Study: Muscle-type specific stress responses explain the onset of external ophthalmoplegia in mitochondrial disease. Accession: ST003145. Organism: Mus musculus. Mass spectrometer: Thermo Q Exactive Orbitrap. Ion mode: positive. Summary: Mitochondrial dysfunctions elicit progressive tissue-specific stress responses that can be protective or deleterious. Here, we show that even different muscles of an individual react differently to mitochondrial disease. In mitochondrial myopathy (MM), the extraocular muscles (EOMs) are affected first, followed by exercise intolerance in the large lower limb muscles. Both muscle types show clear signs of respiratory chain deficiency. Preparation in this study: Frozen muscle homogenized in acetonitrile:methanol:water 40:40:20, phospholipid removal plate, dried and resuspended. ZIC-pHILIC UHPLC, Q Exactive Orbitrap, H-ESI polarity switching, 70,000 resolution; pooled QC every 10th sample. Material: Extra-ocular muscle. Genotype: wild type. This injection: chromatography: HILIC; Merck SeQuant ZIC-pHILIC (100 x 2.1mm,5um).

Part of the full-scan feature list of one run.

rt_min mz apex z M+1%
7.14 132.061 2.1e5 - -
7.14 159.113 1.2e5 - -
7.16 168.123 2.0e5 - -
7.16 162.112 1.3e5 - -
7.18 116.107 9.6e5 - -
7.18 141.066 5.1e5 - -
7.18 242.158 4.4e5 - -
7.18 308.182 3.4e5 - -
7.18 150.112 3.0e5 - -
7.18 225.131 2.2e5 - -
7.18 276.155 2.1e5 - -
7.18 129.066 1.6e5 - -
7.18 129.102 1.6e5 - -
7.19 119.090 1.9e6 - -
7.19 58.065 1.6e6 - -
7.19 269.144 8.0e5 - -
7.19 209.092 7.0e5 - -
7.19 56.050 3.2e5 - -
7.19 84.044 3.1e5 - -
7.19 204.150 2.8e5 - -
7.21 102.055 8.1e5 - -
7.21 370.233 7.6e5 - -
7.21 173.129 6.6e5 - -
7.21 163.133 5.1e5 - -
7.21 320.181 3.8e5 - -
7.21 338.341 2.1e5 - -
7.21 117.102 1.8e5 - -
7.21 70.065 1.1e5 - -
7.23 162.076 2.4e6 - -
7.23 189.087 2.3e6 - -
7.23 205.120 2.2e6 - -
7.23 82.053 1.9e6 - -
7.23 145.061 7.2e5 - -
7.23 133.099 5.5e5 - -
7.23 132.109 4.3e5 - -
7.23 263.197 2.6e5 - -
7.23 132.062 2.3e5 - -
7.23 73.065 2.3e5 - -
7.23 119.070 2.1e5 - -
7.23 204.162 2.0e5 - -
